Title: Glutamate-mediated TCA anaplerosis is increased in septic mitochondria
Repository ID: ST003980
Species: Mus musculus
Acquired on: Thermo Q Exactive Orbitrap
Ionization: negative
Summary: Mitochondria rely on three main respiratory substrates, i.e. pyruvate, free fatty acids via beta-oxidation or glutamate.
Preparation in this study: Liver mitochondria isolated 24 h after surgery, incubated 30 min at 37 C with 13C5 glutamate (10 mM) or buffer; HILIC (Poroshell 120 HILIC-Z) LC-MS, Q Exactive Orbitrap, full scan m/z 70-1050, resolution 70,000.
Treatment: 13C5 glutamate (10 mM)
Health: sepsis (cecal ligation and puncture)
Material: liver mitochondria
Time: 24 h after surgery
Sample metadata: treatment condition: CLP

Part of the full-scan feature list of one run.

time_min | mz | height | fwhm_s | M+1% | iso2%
1.56 | 101.025 | 1.1e6 | 3 | - | -
1.56 | 79.957 | 9.3e5 | 3 | - | -
1.56 | 105.038 | 8.8e5 | 7 | - | -
1.56 | 71.014 | 7.1e5 | 9 | - | -
1.56 | 114.056 | 6.4e5 | 11 | - | -
1.56 | 572.233 | 3.8e5 | 7 | - | -
1.56 | 82.586 | 3.7e5 | 5 | - | -
1.56 | 503.174 | 3.1e5 | 11 | - | -
1.56 | 558.217 | 2.9e5 | 11 | - | -
1.57 | 550.161 | 1.8e6 | 15 | 21 | -
1.57 | 179.057 | 1.8e6 | 5 | - | -
1.57 | 550.165 | 1.5e6 | 10 | 24 | -
1.57 | 79.957 | 1.2e6 | 3 | - | -
1.57 | 545.222 | 1.1e6 | 10 | - | -
1.57 | 161.046 | 8.7e5 | 18 | - | -
1.57 | 148.041 | 7.0e5 | 11 | - | -
1.57 | 87.009 | 4.6e5 | 16 | - | -
1.57 | 527.211 | 3.2e5 | 9 | - | -
1.57 | 73.030 | 2.4e5 | 7 | - | -
1.57 | 208.055 | 2.3e5 | 9 | - | -
1.57 | 208.074 | 2.2e5 | 6 | - | -
1.58 | 205.083 | 2.5e5 | 12 | - | -
1.58 | 683.293 | 2.3e5 | 14 | - | -
1.59 | 124.008 | 2.8e5 | 9 | - | -
1.59 | 99.259 | 2.5e5 | 2 | - | -
1.59 | 585.180 | 2.3e5 | 3 | - | -
1.59 | 829.291 | 2.2e5 | 15 | - | -
1.60 | 209.065 | 1.1e6 | 23 | - | -
1.60 | 94.030 | 9.0e5 | 6 | - | -
1.60 | 99.147 | 8.8e5 | 12 | - | -
1.60 | 452.136 | 6.4e5 | 4 | - | -
1.60 | 209.062 | 5.2e5 | 22 | - | -
1.60 | 609.190 | 3.7e5 | 4 | - | -
1.60 | 267.074 | 3.4e5 | 4 | - | -
1.60 | 243.063 | 3.0e5 | 3 | - | -
1.60 | 203.104 | 2.9e5 | 14 | - | -
1.60 | 546.225 | 2.9e5 | 13 | - | -
1.60 | 788.266 | 2.2e5 | 7 | - | -
1.60 | 88.041 | 2.1e5 | 10 | - | -
1.61 | 895.300 | 7.6e5 | 9 | 32 | -
1.61 | 113.025 | 7.6e5 | 6 | - | -
1.61 | 134.047 | 7.5e5 | 14 | - | -
1.61 | 127.015 | 7.2e5 | 18 | - | -
1.61 | 99.147 | 3.4e5 | 17 | - | -
1.61 | 85.030 | 2.9e5 | 4 | - | -
1.61 | 340.943 | 2.3e5 | 14 | - | -
1.61 | 189.089 | 2.1e5 | 6 | - | -
1.61 | 95.025 | 2.0e5 | 133 | - | -
1.62 | 79.957 | 1.2e6 | 2 | - | -
1.62 | 75.009 | 1.1e6 | 8 | - | -
1.62 | 103.040 | 1.1e6 | 9 | - | -
1.62 | 159.103 | 9.5e5 | 3 | - | -
1.62 | 121.030 | 8.3e5 | 16 | - | -
1.62 | 159.030 | 3.8e5 | 132 | - | -
1.62 | 129.020 | 3.0e5 | 10 | - | -
1.63 | 550.205 | 1.2e6 | 7 | - | -
1.63 | 515.211 | 6.2e5 | 9 | 31 | -
1.63 | 150.056 | 2.4e5 | 5 | - | -
1.63 | 341.165 | 2.3e5 | 11 | - | -
1.64 | 179.057 | 1.3e6 | 10 | - | -
1.64 | 342.124 | 4.4e5 | 7 | - | -
1.65 | 221.067 | 1.3e6 | 11 | - | -
1.65 | 145.062 | 3.6e5 | 9 | - | -
1.65 | 82.586 | 3.1e5 | 6 | - | -
1.65 | 496.180 | 2.8e5 | 9 | - | -
1.66 | 341.099 | 3.3e6 | 11 | - | -
1.66 | 208.060 | 1.1e6 | 3 | - | -
1.66 | 684.189 | 2.6e5 | 3 | - | -
1.66 | 683.282 | 2.5e5 | 7 | - | -
1.66 | 658.235 | 2.3e5 | 4 | - | -
1.66 | 159.103 | 1.1e6 | 11 | - | -
1.66 | 79.957 | 1.0e6 | 4 | - | -
1.66 | 71.014 | 5.3e5 | 7 | - | -
1.66 | 574.212 | 2.1e5 | 15 | - | -
1.66 | 402.130 | 2.1e5 | 10 | - | -
1.67 | 223.021 | 3.3e5 | 7 | - | -
1.67 | 560.240 | 2.9e5 | 13 | - | -
1.67 | 99.259 | 2.1e5 | 3 | - | -
1.68 | 208.071 | 9.8e5 | 2 | - | -
1.68 | 208.073 | 3.8e5 | 3 | - | -
1.68 | 341.143 | 2.6e5 | 5 | - | -
1.69 | 208.060 | 9.4e5 | 3 | - | -
1.69 | 113.025 | 5.5e5 | 2 | - | -
1.70 | 75.009 | 1.0e6 | 7 | - | -
1.70 | 99.009 | 3.3e5 | 121 | - | -
1.70 | 131.035 | 3.1e5 | 19 | - | -
1.71 | 429.156 | 3.6e5 | 17 | - | -
1.71 | 219.099 | 2.1e5 | 17 | - | -
1.72 | 101.025 | 1.2e6 | 3 | 9 | -
1.72 | 550.213 | 3.5e5 | 4 | - | -
1.74 | 550.205 | 8.7e5 | 5 | - | -
1.74 | 217.120 | 2.9e5 | 15 | - | -
1.75 | 559.237 | 8.2e5 | 19 | - | -
1.75 | 94.030 | 6.0e5 | 5 | - | -
1.75 | 71.014 | 4.8e5 | 6 | - | -
1.76 | 181.010 | 1.2e6 | 11 | - | -
1.76 | 765.227 | 7.9e5 | 20 | - | -
1.76 | 148.041 | 6.7e5 | 6 | - | -
1.77 | 89.024 | 1.4e6 | 8 | - | -
1.77 | 89.025 | 8.7e5 | 6 | - | -
